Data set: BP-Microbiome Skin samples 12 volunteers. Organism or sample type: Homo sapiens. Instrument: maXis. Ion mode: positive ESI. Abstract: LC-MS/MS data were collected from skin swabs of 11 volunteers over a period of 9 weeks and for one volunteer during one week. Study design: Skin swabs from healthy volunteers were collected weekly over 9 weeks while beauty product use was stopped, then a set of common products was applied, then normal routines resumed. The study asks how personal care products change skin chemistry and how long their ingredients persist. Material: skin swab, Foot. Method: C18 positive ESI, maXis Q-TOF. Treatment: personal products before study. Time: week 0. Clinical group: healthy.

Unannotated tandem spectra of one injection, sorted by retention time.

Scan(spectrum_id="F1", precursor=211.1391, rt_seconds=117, mz=[83.0199,113.9643,130.0842,130.9772,131.0683,143.9942,160.9163,185.9836,188.9586,195.0764], intensity=[454,481,861,537,676,1000,602,454,444,546])

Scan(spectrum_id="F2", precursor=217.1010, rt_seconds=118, mz=[131.0956,144.0823,147.0563,150.9729,158.0794,159.9670,171.0962,176.9333,178.1650,217.0990], intensity=[301,518,337,171,145,249,161,207,238,1000])

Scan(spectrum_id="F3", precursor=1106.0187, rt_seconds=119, mz=[181.0833,183.0986,184.0962,185.0171,561.0510,912.4766,922.9973,943.9983,944.9700,1039.9570], intensity=[482,899,286,280,315,411,333,1000,387,327])

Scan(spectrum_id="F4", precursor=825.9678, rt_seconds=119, mz=[263.0067,303.0085,371.9154,410.1685,547.1302,562.4315,581.9305,745.0144,766.1553,825.9564], intensity=[574,565,528,481,602,556,824,481,481,1000])

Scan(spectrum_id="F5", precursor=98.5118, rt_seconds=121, mz=[81.0680,87.0022,88.0215,96.0065], intensity=[1000,785,848,823])

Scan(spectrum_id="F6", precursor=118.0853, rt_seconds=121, mz=[75.1001,81.9474,99.0445,99.9487,106.9701,118.0843], intensity=[398,331,422,223,163,1000])

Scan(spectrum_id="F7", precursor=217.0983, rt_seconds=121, mz=[115.9765,141.0418,143.9892,144.0809,145.0843,146.9960,174.9504,176.1277,198.9296,217.1002], intensity=[252,276,300,1000,238,257,281,281,257,962])

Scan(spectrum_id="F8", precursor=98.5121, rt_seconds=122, mz=[87.0062,88.0218,96.0082], intensity=[461,1000,354])

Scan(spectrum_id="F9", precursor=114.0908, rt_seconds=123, mz=[91.5418,114.0923], intensity=[263,1000])

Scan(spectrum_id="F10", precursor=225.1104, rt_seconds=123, mz=[93.0697,142.9559,159.9686,162.0582,183.0969,183.9641,191.9131,207.1295,207.8912,225.1101], intensity=[411,366,1000,607,491,393,571,544,411,536])

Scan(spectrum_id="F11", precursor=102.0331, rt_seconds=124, mz=[79.0157,84.9253,88.0229,88.1036,89.0372,91.0309,97.0281], intensity=[437,158,1000,190,190,880,703])

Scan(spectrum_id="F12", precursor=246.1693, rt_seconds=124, mz=[86.0999,181.0476,184.0962,186.1166,194.9377,199.0110,201.1283,237.0730,242.0419,246.1657], intensity=[190,218,162,231,296,222,190,296,250,1000])

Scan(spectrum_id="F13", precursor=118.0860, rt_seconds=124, mz=[113.9601,118.0860], intensity=[175,1000])

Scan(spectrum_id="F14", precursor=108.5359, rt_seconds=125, mz=[75.0330,87.0043,96.0076,98.0125,102.8754,103.8637], intensity=[894,970,1000,894,258,348])

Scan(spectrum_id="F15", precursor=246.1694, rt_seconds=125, mz=[87.1007,94.0484,94.0657,120.0775,176.9728,187.0804,187.1063,199.1763,206.0721,246.1663], intensity=[214,210,230,210,222,234,234,202,226,1000])

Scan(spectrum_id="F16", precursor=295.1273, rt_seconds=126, mz=[131.0477,137.0824,166.0862,207.0549,210.0001,253.8765,263.1870,273.8120,277.0584,295.1242], intensity=[353,435,1000,341,353,323,447,371,388,635])

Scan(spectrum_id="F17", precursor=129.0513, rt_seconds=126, mz=[87.0079,89.0127,111.9665,129.0505], intensity=[447,506,428,1000])

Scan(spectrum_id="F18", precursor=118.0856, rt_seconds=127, mz=[98.9534,108.0211,118.0846], intensity=[248,314,1000])

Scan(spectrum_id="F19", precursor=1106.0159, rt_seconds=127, mz=[185.0822,521.0691,575.1843,838.7625,847.0039,873.7791,887.0268,943.9910,945.9849,1054.8522], intensity=[350,291,330,369,305,271,251,1000,246,256])

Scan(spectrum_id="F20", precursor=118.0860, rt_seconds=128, mz=[80.9481,96.0114,116.0107,118.0882], intensity=[436,467,267,1000])

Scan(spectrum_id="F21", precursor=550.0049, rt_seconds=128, mz=[115.9580,247.9380,317.9288,388.0265,460.8757,506.8376,507.9661,520.5068,523.9457,528.0125], intensity=[1000,631,579,518,544,588,500,605,518,570])

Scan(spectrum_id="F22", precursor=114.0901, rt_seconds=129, mz=[96.9604,114.0910], intensity=[192,1000])

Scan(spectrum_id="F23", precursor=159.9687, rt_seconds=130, mz=[97.9692,113.9636,119.0125,138.0314,141.9608,143.0715,159.9711], intensity=[596,697,844,449,1000,514,514])

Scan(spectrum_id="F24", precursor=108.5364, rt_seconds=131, mz=[86.0059,87.0025,88.0029], intensity=[889,1000,667])

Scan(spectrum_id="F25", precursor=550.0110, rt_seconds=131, mz=[115.9627,244.9361,250.9113,321.9291,407.2109,454.9238,465.4494,526.4791,527.0030,547.1630], intensity=[481,620,419,450,411,442,682,442,1000,496])

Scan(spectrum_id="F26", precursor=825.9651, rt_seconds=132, mz=[201.0071,268.8711,318.7129,451.8984,581.9222,598.1658,695.9792,752.9795,822.2817,825.9656], intensity=[367,325,349,337,392,440,385,325,440,1000])

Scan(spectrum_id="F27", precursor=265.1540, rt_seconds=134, mz=[86.0963,130.0507,180.9968,193.0495,205.0962,223.0688,234.9079,249.0287], intensity=[966,621,603,948,1000,931,466,931])

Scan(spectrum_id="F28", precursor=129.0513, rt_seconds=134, mz=[101.0188,110.0172,113.0600,129.0515], intensity=[781,1000,849,767])

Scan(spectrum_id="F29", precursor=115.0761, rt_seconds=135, mz=[83.0489,87.0451,115.0749], intensity=[1000,746,169])

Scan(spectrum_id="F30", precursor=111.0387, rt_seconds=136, mz=[79.0192,87.0043,88.0206,90.1020,96.0076,97.0317,99.0131,107.0009,108.0191,109.0443], intensity=[223,504,262,227,230,375,1000,137,207,227])

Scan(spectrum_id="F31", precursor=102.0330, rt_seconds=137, mz=[79.0154,88.0238,91.0271,97.0268], intensity=[270,1000,234,351])

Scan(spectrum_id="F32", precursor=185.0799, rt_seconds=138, mz=[116.9548,125.0755,128.0364,143.0295,143.9583,149.9415,149.9804,162.0126,172.1040,185.0784], intensity=[454,669,546,408,454,431,362,400,400,1000])

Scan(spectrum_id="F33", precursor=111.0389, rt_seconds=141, mz=[81.9348,88.0215,91.0536,97.0277,98.0105,99.0138,100.0342,102.0303], intensity=[291,386,402,992,441,1000,496,480])

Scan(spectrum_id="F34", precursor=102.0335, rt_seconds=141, mz=[79.0174,88.0234,97.0270], intensity=[578,1000,324])

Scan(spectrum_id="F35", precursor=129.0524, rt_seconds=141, mz=[81.9169,87.0451,98.0775,98.9476,111.0483,111.9677,129.0489], intensity=[299,791,313,672,1000,955,806])

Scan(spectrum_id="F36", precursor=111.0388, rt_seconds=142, mz=[87.0070,88.0234,97.0285,99.0134,109.0340], intensity=[476,310,83,1000,214])

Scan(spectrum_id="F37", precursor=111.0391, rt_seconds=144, mz=[84.9455,87.0045,88.0225,96.0105,97.0283,99.0178,102.0303,106.0162], intensity=[511,902,783,674,652,1000,207,793])

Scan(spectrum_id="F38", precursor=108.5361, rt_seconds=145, mz=[77.0018,86.0040,87.0024,89.0128,90.9474,96.0738,98.8803,100.0898,104.0177], intensity=[880,373,1000,627,1000,761,224,657,791])

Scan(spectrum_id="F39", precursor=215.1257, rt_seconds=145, mz=[103.0791,120.9548,164.0788,175.9378,193.1378,199.0923,203.0301,215.1240], intensity=[434,290,257,191,303,349,303,1000])

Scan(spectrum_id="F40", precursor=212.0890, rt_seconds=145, mz=[130.0840,138.0828,172.9526,188.9750,193.0024,194.9432,195.1181,195.1709,197.1253,212.0882], intensity=[538,651,462,394,386,311,432,318,386,1000])

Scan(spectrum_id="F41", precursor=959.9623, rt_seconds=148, mz=[301.9230,369.2214,409.1748,441.4665,629.9559,765.9575,768.2017,857.8000,863.3809,959.9559], intensity=[500,475,500,492,392,508,433,417,417,1000])

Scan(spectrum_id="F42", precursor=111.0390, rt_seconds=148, mz=[88.0215,99.0130], intensity=[1000,983])

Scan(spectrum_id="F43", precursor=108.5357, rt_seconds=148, mz=[87.0037,90.9445,96.0134,97.0290], intensity=[1000,392,581,399])

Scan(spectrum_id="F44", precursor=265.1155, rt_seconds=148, mz=[84.9583,133.0856,152.0275,201.1199,208.0718,223.0212,224.0079,239.0360,248.0133,265.1193], intensity=[388,426,213,317,262,333,312,268,279,1000])

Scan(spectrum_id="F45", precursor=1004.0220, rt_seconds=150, mz=[147.0467,268.1120,442.5279,465.1834,486.5084,762.9123,790.9764,901.0491,943.9885,944.9894], intensity=[391,398,453,438,500,391,508,547,1000,734])

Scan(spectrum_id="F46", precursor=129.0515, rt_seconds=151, mz=[84.4770,97.5191,98.5143,129.0551], intensity=[41,400,1000,365])

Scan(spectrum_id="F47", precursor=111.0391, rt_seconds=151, mz=[87.0024,87.0525,88.0235,90.0058,91.0252,96.0115,97.0309,99.0119,105.0156,108.0171], intensity=[595,165,975,924,924,899,1000,861,607,823])

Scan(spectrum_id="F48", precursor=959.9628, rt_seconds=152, mz=[181.0796,254.0983,393.1613,453.1328,572.0613,650.0508,733.1194,738.9656,958.0070,959.9573], intensity=[463,403,567,328,328,343,373,381,336,1000])

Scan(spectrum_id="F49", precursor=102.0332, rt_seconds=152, mz=[79.0033,79.0170,84.9601,85.0260,88.0212,97.0286], intensity=[174,1000,293,259,672,537])

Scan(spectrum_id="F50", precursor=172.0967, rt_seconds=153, mz=[87.0432,95.0846,99.0445,113.9643,128.1061,141.9901,148.0028,148.9814,169.0662,172.0932], intensity=[435,519,463,491,528,519,574,491,602,1000])

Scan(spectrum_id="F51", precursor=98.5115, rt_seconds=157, mz=[87.0191,89.0596,97.0054], intensity=[1000,486,667])

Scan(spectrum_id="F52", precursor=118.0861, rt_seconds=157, mz=[101.0187,118.0858], intensity=[140,1000])

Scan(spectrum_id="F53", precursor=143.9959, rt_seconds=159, mz=[84.9582,88.0233,99.0445,100.0321,102.0162,111.0378,116.9827,121.9648,125.9886,126.9992], intensity=[920,392,336,504,1000,512,440,392,384,360])

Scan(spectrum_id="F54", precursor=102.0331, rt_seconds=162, mz=[79.0156,84.9582,88.0228], intensity=[86,339,1000])

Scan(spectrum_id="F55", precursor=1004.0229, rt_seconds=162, mz=[173.0754,242.0108,281.1366,466.5132,554.9836,651.1358,797.4409,860.8878,901.5618,943.9828], intensity=[456,500,605,482,518,465,500,597,482,1000])

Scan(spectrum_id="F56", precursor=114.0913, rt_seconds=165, mz=[96.0231,114.0916], intensity=[83,1000])

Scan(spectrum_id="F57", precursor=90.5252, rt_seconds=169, mz=[79.0156,82.1635,88.0215], intensity=[583,52,1000])

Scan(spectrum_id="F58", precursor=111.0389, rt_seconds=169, mz=[78.0011,87.0024,88.0228,89.0108,89.0235,96.0084,97.0247,99.0134,100.0083,108.0170], intensity=[428,438,1000,369,332,332,337,973,369,353])

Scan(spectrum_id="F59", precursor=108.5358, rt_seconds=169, mz=[78.0011,86.0058,87.0024,90.9493,95.0109,97.0270,98.0164,100.1216], intensity=[901,845,774,761,1000,916,873,648])

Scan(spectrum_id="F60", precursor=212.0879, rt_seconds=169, mz=[98.9554,127.0731,131.0878,151.1120,171.9579,175.1108,185.1089,185.2009,189.9709,212.0876], intensity=[491,552,578,509,491,517,517,526,543,1000])
